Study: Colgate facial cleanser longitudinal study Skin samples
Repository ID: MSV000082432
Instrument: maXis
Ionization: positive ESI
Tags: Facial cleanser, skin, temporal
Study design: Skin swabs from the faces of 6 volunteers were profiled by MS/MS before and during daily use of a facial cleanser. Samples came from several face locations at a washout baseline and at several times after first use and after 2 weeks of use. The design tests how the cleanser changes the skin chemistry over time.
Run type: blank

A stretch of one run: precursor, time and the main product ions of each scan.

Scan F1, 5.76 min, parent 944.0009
943.9937 [1000]
941.4880 [196]
647.3853 [234]
511.0196 [227]
487.2533 [199]
477.3284 [192]
448.2415 [206]
337.2306 [220]
319.2150 [247]
285.1777 [203]
247.1973 [206]
245.1494 [296]
184.0712 [268]
104.0709 [196]

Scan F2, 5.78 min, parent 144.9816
144.9810 [1000]
131.9594 [196]
121.9609 [113]
103.9553 [141]

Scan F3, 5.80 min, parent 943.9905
926.1274 [611]
493.2877 [655]
433.2122 [711]
422.2952 [622]
393.9973 [667]
314.1672 [767]
304.1904 [589]
299.1964 [589]
293.1989 [611]
281.1793 [600]
256.1098 [800]
247.8585 [722]
195.1051 [1000]
125.0962 [944]

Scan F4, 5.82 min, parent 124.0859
124.0879 [1000]
111.0947 [33]

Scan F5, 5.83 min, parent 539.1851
539.1857 [1000]
519.3467 [75]
511.2196 [76]
433.9391 [67]
356.2417 [81]
280.1383 [97]
227.9362 [71]
167.1061 [71]
159.1128 [92]
155.1058 [68]
145.0846 [83]
129.0958 [73]
121.1004 [71]
111.0729 [67]

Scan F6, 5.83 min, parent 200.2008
200.1976 [1000]
185.1178 [118]
181.1558 [235]
163.1453 [116]
159.9664 [124]
139.1114 [110]
129.0926 [116]

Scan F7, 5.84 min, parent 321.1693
321.1661 [1000]
319.2265 [157]
317.9180 [57]
303.1768 [136]
302.7948 [95]
299.1385 [119]
191.0096 [100]
169.1307 [153]

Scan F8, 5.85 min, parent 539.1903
539.1876 [1000]
537.3281 [202]
536.3239 [105]
476.3393 [87]
465.2964 [92]
459.3239 [97]
351.2130 [81]
315.1942 [86]
290.9560 [100]
236.2152 [119]
210.1678 [125]
181.1126 [83]
135.1218 [108]
133.0948 [93]

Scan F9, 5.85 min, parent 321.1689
319.3422 [162]
319.1219 [862]
263.0898 [512]
259.2144 [600]
243.2145 [1000]
235.1370 [450]
213.1554 [875]
193.0609 [587]
189.1208 [750]
167.1410 [575]
121.0660 [862]
113.1316 [812]

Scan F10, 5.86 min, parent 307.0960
307.0982 [1000]
305.2980 [80]
305.2111 [121]
291.2477 [121]
291.2223 [116]
291.1975 [162]
276.1303 [106]
267.0670 [69]
263.1346 [69]
247.1804 [119]
239.2041 [91]
213.2488 [119]
168.9301 [127]
167.1054 [164]

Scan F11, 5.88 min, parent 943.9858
943.9918 [1000]
924.5389 [335]
701.3817 [252]
686.4882 [260]
611.3135 [231]
568.2841 [223]
561.3154 [248]
502.3082 [219]
449.2379 [219]
383.1729 [219]
369.1964 [314]
346.1336 [219]
293.1714 [277]
279.1915 [298]

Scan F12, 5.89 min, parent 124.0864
124.0875 [1000]
124.0412 [400]
123.9603 [108]
123.0908 [200]

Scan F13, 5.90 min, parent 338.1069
338.1043 [1000]
334.2741 [114]
331.2186 [295]
322.2106 [281]
296.0104 [90]
291.1575 [228]
193.1582 [390]
113.0938 [281]
109.0623 [481]

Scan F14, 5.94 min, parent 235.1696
235.1661 [1000]
217.1601 [127]
178.0869 [122]

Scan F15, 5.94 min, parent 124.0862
124.0885 [1000]
124.0339 [133]
123.0789 [131]
123.0653 [188]

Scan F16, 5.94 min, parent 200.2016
200.2020 [1000]
200.1687 [198]
199.1321 [117]
199.0929 [146]

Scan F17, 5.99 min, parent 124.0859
124.0872 [1000]
96.0358 [125]

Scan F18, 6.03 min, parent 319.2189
319.2229 [1000]
316.2790 [89]
301.2218 [153]
297.9991 [128]
278.1407 [139]
275.1958 [210]
272.2254 [164]
263.0743 [224]
261.1165 [253]
259.0495 [167]
175.1516 [75]

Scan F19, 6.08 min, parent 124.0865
124.0870 [1000]
124.0451 [255]
123.9678 [322]

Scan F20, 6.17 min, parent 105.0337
105.0650 [114]
105.0353 [1000]

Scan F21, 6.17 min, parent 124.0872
124.0869 [1000]
124.0317 [43]

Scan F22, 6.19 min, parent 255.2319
255.2283 [587]
249.0722 [138]
237.2230 [1000]
219.2030 [228]
195.2011 [225]
185.1481 [192]
181.1510 [188]
177.1568 [134]
163.1475 [181]
157.1165 [272]
153.1234 [98]
113.1346 [51]
101.0948 [315]
100.0438 [268]

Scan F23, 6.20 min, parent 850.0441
850.0527 [458]
847.5784 [62]
810.0151 [69]
808.9962 [205]
808.0059 [1000]
675.9679 [75]
655.9660 [91]
509.3071 [65]
507.3008 [69]
482.0082 [94]
459.2913 [66]
299.2738 [82]
249.9060 [75]
243.9532 [65]

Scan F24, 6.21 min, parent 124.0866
124.1807 [32]
124.0873 [1000]
124.0336 [41]
123.0944 [142]

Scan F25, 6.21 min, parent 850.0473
850.0383 [418]
809.0125 [296]
808.0019 [1000]
677.9937 [70]
675.9782 [234]
661.3632 [66]
553.3681 [69]
544.9529 [76]
359.9430 [105]
328.2088 [69]
327.2035 [67]
262.1089 [72]
261.0214 [79]
247.0111 [70]

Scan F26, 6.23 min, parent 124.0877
124.0871 [1000]
123.9618 [222]
123.0769 [105]

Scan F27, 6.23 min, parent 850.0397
850.0430 [744]
820.5717 [68]
808.9980 [212]
808.0011 [1000]
696.0065 [66]
675.9863 [267]
564.9788 [69]
563.9695 [115]
543.9564 [117]
359.9507 [78]
324.1519 [68]
189.1200 [78]
167.1064 [74]
149.0466 [72]

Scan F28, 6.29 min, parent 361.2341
361.2290 [1000]
327.2053 [136]
303.0826 [203]
302.1315 [142]
301.1464 [142]
299.2561 [77]
299.1959 [124]
299.1428 [97]
227.0966 [262]
219.1731 [136]
201.1242 [127]
107.0462 [153]
99.0765 [121]
80.0592 [245]

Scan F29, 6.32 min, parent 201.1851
201.1887 [1000]
184.1434 [79]
179.0586 [50]
176.9702 [89]
167.8609 [37]
161.1026 [154]
146.9626 [56]
131.1098 [114]
126.0972 [91]
116.0032 [135]
111.0826 [116]
103.0729 [39]
101.0591 [154]
97.0630 [104]

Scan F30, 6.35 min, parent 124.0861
124.0868 [1000]
123.9611 [83]
